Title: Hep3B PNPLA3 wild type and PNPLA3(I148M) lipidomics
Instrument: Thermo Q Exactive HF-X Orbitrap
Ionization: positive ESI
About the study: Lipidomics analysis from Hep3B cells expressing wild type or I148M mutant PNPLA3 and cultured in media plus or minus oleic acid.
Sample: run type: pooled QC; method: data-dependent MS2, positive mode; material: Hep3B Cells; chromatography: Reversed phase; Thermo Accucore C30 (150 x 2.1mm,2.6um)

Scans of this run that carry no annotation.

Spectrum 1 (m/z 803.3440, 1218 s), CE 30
strong (>30%): 117.049 141.131 149.005 244.280 302.798 419.116 701.958 736.381
medium (5-30%): 56.048 133.962 383.683

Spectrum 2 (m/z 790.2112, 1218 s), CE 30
strong (>30%): 89.060 302.789
medium (5-30%): 138.036 139.100 143.091 161.941 168.886 278.961 480.165 500.486 610.387 625.848 755.501 778.754

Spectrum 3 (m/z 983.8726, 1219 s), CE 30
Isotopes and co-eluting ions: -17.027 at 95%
strong (>30%): 384.325
medium (5-30%): 302.794 355.299 401.352
weak (<5%): 95.086 100.112 105.070 117.070 131.085 145.101 314.940 367.298 498.713 792.808

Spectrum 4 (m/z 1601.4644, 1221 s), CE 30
strong (>30%): 302.784 302.807 523.471 549.485 551.503
medium (5-30%): 115.911 250.277 372.710 427.068 581.163 719.107 719.184 815.381 872.402

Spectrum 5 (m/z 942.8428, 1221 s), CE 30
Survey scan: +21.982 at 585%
strong (>30%): 302.780 302.802 721.428
medium (5-30%): 236.011 244.917 251.904 452.663 481.696 614.819 679.229 816.832

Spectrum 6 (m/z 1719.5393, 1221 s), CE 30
strong (>30%): 302.784 302.807 563.502 575.501 576.506 577.518 601.517 603.532 604.535
medium (5-30%): 121.101 265.252 564.505 578.522 602.523

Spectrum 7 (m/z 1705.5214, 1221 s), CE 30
strong (>30%): 575.502 576.505 577.518 601.518
medium (5-30%): 121.101 123.117 135.117 239.237 265.252 549.486 551.502 578.521 602.521 603.533

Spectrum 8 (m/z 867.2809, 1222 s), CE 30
strong (>30%): 71.086 81.070 83.086 95.086 97.101 109.101 187.976 302.779 302.799 439.132 490.715 518.740 612.931 702.654

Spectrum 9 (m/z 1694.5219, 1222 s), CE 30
strong (>30%): 302.781 302.805 549.487 551.504 563.502 564.505 575.501 576.505 577.518 578.521 601.521 603.532 604.537 720.728

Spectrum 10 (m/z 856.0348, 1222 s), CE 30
strong (>30%): 302.794
medium (5-30%): 74.975 76.876 81.070 81.923 103.108 182.189 238.997 703.984 704.042

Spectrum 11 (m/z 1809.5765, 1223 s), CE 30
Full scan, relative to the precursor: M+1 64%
strong (>30%): 135.117 265.252 302.797 601.518 603.533 627.533
medium (5-30%): 137.132 149.132 163.148 247.241 289.252 302.774 339.288 721.507

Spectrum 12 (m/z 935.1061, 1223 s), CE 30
strong (>30%): 95.086 130.159 203.109 249.758 265.974 302.782 302.802 343.927 355.256 613.194 698.780 703.972 790.135 890.263

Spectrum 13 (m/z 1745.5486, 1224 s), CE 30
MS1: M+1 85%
strong (>30%): 121.101 302.776 302.799 563.501 577.517 601.517 603.535 627.534 721.619
medium (5-30%): 123.117 265.252 339.289 537.483 589.518

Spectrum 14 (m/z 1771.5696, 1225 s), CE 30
strong (>30%): 135.116 289.252 302.787 339.289 577.516 589.518 601.516 603.532 627.534
medium (5-30%): 151.148 563.502 702.790 1235.875 1250.098

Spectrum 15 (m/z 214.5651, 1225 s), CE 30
strong (>30%): 78.032 119.861 155.069 155.089 187.832 191.024 196.178

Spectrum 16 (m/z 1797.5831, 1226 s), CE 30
strong (>30%): 135.117 265.252 589.518 590.522 603.532 604.536 627.534
medium (5-30%): 149.133 163.148 247.242 289.252 302.799 339.290 628.535

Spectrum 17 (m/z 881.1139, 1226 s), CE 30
strong (>30%): 115.842 302.778 302.801 317.238 529.873 545.849 573.654 576.507 602.519 624.498 698.690 703.335 703.412 755.262

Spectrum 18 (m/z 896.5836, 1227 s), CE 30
strong (>30%): 69.071 83.086 95.086 109.101 153.139 190.218 269.226 287.236 302.798 396.013 446.963 449.287 482.855 618.352

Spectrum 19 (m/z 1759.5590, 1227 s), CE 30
strong (>30%): 589.518 603.533
medium (5-30%): 121.101 123.116 135.117 149.132 211.951 251.237 265.252 575.502 577.514 601.516
weak (<5%): 247.241 589.572

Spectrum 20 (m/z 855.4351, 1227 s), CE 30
strong (>30%): 81.948 109.101 209.255 302.798 676.587 701.540 723.281

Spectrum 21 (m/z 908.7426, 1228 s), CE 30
strong (>30%): 302.797
medium (5-30%): 80.090 169.123 231.737 234.791 256.047 372.110 457.918 494.808 544.691 701.330 702.966

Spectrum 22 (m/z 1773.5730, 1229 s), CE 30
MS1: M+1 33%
strong (>30%): 123.117 135.117 265.252 302.794 577.517 578.521 589.516 590.520 602.521 603.532 604.538 605.538 627.534 628.538

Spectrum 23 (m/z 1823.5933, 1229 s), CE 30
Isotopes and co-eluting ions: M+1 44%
strong (>30%): 135.117 247.242 265.252 302.779 302.801 339.289 589.518 603.533 631.565 653.550
medium (5-30%): 133.101 590.524 606.552 703.089

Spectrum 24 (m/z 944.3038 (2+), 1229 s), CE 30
strong (>30%): 302.798 702.821
medium (5-30%): 144.063 181.321 214.481 367.991

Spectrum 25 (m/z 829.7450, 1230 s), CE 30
strong (>30%): 86.913 123.162 134.102 148.089 184.073 202.239 243.216 302.780 302.801 395.232 499.971 512.491 702.996

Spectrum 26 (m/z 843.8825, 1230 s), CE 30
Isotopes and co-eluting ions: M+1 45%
strong (>30%): 184.073 302.790
medium (5-30%): 264.268 479.280 540.221 564.500 571.781 702.932

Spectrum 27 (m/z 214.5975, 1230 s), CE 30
strong (>30%): 96.989 100.044 140.867 155.035 155.070 196.133 196.834 197.007

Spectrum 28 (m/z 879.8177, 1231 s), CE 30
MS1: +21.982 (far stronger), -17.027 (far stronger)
strong (>30%): 302.783 302.804 705.295 705.355
medium (5-30%): 68.077 186.150 231.159 255.174 273.938 460.397

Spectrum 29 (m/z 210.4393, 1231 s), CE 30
strong (>30%): 55.937 59.050 73.029 80.058 87.044 94.886 96.047 107.070 117.091 131.873 149.060 159.885

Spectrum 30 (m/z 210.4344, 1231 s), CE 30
strong (>30%): 59.050 87.044 87.077 105.126 138.988 168.065 179.835
